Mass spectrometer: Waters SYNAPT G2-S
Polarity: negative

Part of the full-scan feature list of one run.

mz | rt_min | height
740.763 | 13.59 | 2.3e2
284.267 | 13.59 | 2.0e2
191.919 | 13.59 | 1.7e2
534.840 | 13.61 | 7.5e2
404.842 | 13.61 | 7.2e2
466.853 | 13.61 | 5.9e2
472.830 | 13.61 | 5.7e2
137.036 | 13.61 | 4.3e2
148.900 | 13.61 | 3.8e2
172.886 | 13.61 | 3.6e2
468.819 | 13.61 | 3.6e2
218.982 | 13.61 | 3.2e2
604.793 | 13.61 | 3.2e2
368.889 | 13.61 | 3.2e2
588.758 | 13.61 | 1.9e2
290.120 | 13.61 | 1.9e2
330.879 | 13.62 | 7.6e2
540.818 | 13.62 | 5.6e2
292.986 | 13.62 | 5.1e2
204.903 | 13.62 | 3.4e2
154.947 | 13.62 | 3.4e2
430.839 | 13.62 | 2.5e2
462.801 | 13.62 | 2.0e2
157.012 | 13.64 | 5.7e2
360.973 | 13.64 | 5.0e2
608.803 | 13.64 | 4.6e2
426.833 | 13.64 | 3.2e2
156.892 | 13.64 | 2.5e2
536.836 | 13.64 | 2.5e2
239.904 | 13.64 | 2.4e2
172.941 | 13.64 | 2.0e2
272.890 | 13.66 | 6.0e2
376.902 | 13.66 | 5.4e2
240.929 | 13.66 | 5.2e2
676.788 | 13.66 | 3.7e2
104.954 | 13.66 | 3.1e2
129.976 | 13.66 | 3.1e2
504.862 | 13.66 | 2.1e2
572.849 | 13.66 | 2.0e2
308.916 | 13.67 | 7.1e2
586.855 | 13.67 | 5.5e2
456.901 | 13.67 | 4.4e2
698.780 | 13.67 | 4.4e2
298.942 | 13.67 | 4.3e2
260.918 | 13.67 | 3.5e2
714.839 | 13.69 | 7.4e2
1038.715 | 13.69 | 6.1e2
138.910 | 13.69 | 5.1e2
458.867 | 13.69 | 3.9e2
752.800 | 13.69 | 2.7e2
970.727 | 13.71 | 8.5e2
660.858 | 13.71 | 7.7e2
494.910 | 13.71 | 7.2e2
1016.763 | 13.71 | 6.7e2
805.818 | 13.71 | 6.2e2
896.822 | 13.71 | 6.0e2
922.808 | 13.71 | 5.9e2
456.898 | 13.71 | 5.9e2
562.896 | 13.71 | 5.7e2
880.790 | 13.71 | 5.6e2
1158.732 | 13.71 | 5.0e2
1079.755 | 13.71 | 4.6e2
730.815 | 13.71 | 4.3e2
888.771 | 13.71 | 4.2e2
580.865 | 13.71 | 3.9e2
512.880 | 13.71 | 3.4e2
222.961 | 13.71 | 3.1e2
1164.740 | 13.73 | 8.5e2
810.827 | 13.73 | 8.3e2
734.826 | 13.73 | 8.0e2
1038.724 | 13.73 | 7.5e2
948.779 | 13.73 | 7.5e2
942.789 | 13.73 | 7.3e2
766.767 | 13.73 | 6.9e2
668.839 | 13.73 | 6.6e2
1084.747 | 13.73 | 6.6e2
600.852 | 13.73 | 6.3e2
917.779 | 13.73 | 5.4e2
736.823 | 13.73 | 5.0e2
964.754 | 13.73 | 5.0e2
358.935 | 13.73 | 5.0e2
630.883 | 13.73 | 4.1e2
470.894 | 13.73 | 4.0e2
784.823 | 13.73 | 3.9e2
444.889 | 13.73 | 3.8e2
828.778 | 13.73 | 3.5e2
858.802 | 13.73 | 3.5e2
804.814 | 13.73 | 3.4e2
790.813 | 13.73 | 2.8e2
552.856 | 13.75 | 8.1e2
290.948 | 13.75 | 7.8e2
264.934 | 13.75 | 7.4e2
462.877 | 13.75 | 7.3e2
464.878 | 13.75 | 7.2e2
834.752 | 13.75 | 7.1e2
630.792 | 13.75 | 6.5e2
670.817 | 13.75 | 5.6e2
562.807 | 13.75 | 5.6e2
1032.748 | 13.75 | 5.1e2
812.803 | 13.75 | 4.9e2
986.701 | 13.75 | 4.6e2
532.864 | 13.75 | 4.3e2
365.887 | 13.75 | 3.6e2
602.828 | 13.77 | 5.6e2
654.842 | 13.79 | 4.4e2
366.929 | 13.79 | 3.8e2
738.801 | 13.79 | 3.2e2
390.876 | 13.79 | 3.0e2
722.829 | 13.79 | 2.1e2
604.827 | 13.81 | 4.2e2
608.802 | 13.81 | 3.8e2
216.853 | 13.81 | 3.0e2
748.758 | 13.81 | 2.4e2
676.790 | 13.81 | 2.3e2
472.830 | 13.82 | 7.9e2
468.854 | 13.82 | 6.0e2
118.927 | 13.82 | 4.1e2
397.861 | 13.82 | 3.8e2
596.810 | 13.82 | 3.6e2
648.828 | 13.82 | 3.3e2
672.818 | 13.82 | 2.8e2
754.755 | 13.82 | 2.3e2
400.867 | 13.84 | 6.8e2
114.934 | 13.84 | 3.6e2
490.836 | 13.84 | 3.0e2
806.786 | 13.84 | 2.6e2
216.945 | 13.84 | 2.1e2
255.233 | 13.86 | 7.9e2
336.854 | 13.86 | 6.7e2
292.925 | 13.86 | 5.9e2
536.840 | 13.86 | 5.2e2
379.921 | 13.86 | 3.9e2
670.808 | 13.86 | 3.7e2
288.870 | 13.86 | 3.3e2
644.846 | 13.86 | 2.7e2
167.918 | 13.86 | 2.5e2
634.797 | 13.86 | 1.6e2
586.854 | 13.87 | 7.8e2
382.894 | 13.87 | 5.2e2
272.883 | 13.87 | 3.8e2
228.892 | 13.87 | 2.2e2
398.885 | 13.89 | 7.8e2
330.879 | 13.89 | 7.6e2
178.933 | 13.89 | 4.6e2
300.902 | 13.89 | 3.6e2
528.823 | 13.89 | 3.5e2
402.862 | 13.89 | 3.2e2
428.898 | 13.89 | 3.2e2
166.924 | 13.89 | 3.0e2
276.948 | 13.89 | 1.9e2
460.873 | 13.89 | 1.9e2
360.912 | 13.91 | 6.3e2
580.840 | 13.91 | 4.6e2
172.886 | 13.91 | 4.5e2
538.835 | 13.91 | 3.8e2
314.907 | 13.91 | 3.0e2
226.877 | 13.91 | 3.0e2
666.798 | 13.91 | 2.9e2
494.809 | 13.91 | 2.8e2
232.915 | 13.91 | 2.7e2
161.908 | 13.91 | 2.6e2
446.871 | 13.91 | 2.5e2
470.849 | 13.91 | 2.5e2
568.816 | 13.91 | 2.1e2
397.893 | 13.91 | 2.0e2
444.864 | 13.94 | 7.4e2
376.878 | 13.94 | 6.1e2
334.875 | 13.94 | 5.0e2
243.947 | 13.94 | 4.1e2
218.982 | 13.94 | 3.7e2
614.781 | 13.94 | 3.5e2
266.848 | 13.94 | 3.4e2
330.840 | 13.94 | 3.3e2
530.823 | 13.95 | 6.1e2
484.819 | 13.95 | 5.8e2
576.861 | 13.95 | 5.2e2
286.873 | 13.95 | 4.5e2
354.896 | 13.95 | 3.3e2
394.850 | 13.97 | 7.5e2
257.919 | 13.97 | 6.8e2
656.804 | 13.97 | 6.2e2
564.760 | 13.97 | 5.9e2
464.830 | 13.97 | 5.6e2
610.779 | 13.97 | 5.4e2
526.804 | 13.97 | 5.0e2
150.937 | 13.97 | 4.9e2
198.901 | 13.97 | 4.8e2
180.910 | 13.97 | 4.6e2
362.876 | 13.97 | 4.2e2
323.863 | 13.97 | 4.1e2
325.905 | 13.97 | 3.8e2
580.799 | 13.97 | 3.3e2
176.859 | 13.97 | 3.1e2
590.811 | 13.99 | 8.4e2
254.857 | 13.99 | 7.9e2
444.818 | 13.99 | 7.7e2
326.879 | 13.99 | 7.4e2
145.931 | 13.99 | 7.0e2
578.792 | 13.99 | 6.6e2
467.818 | 13.99 | 6.5e2
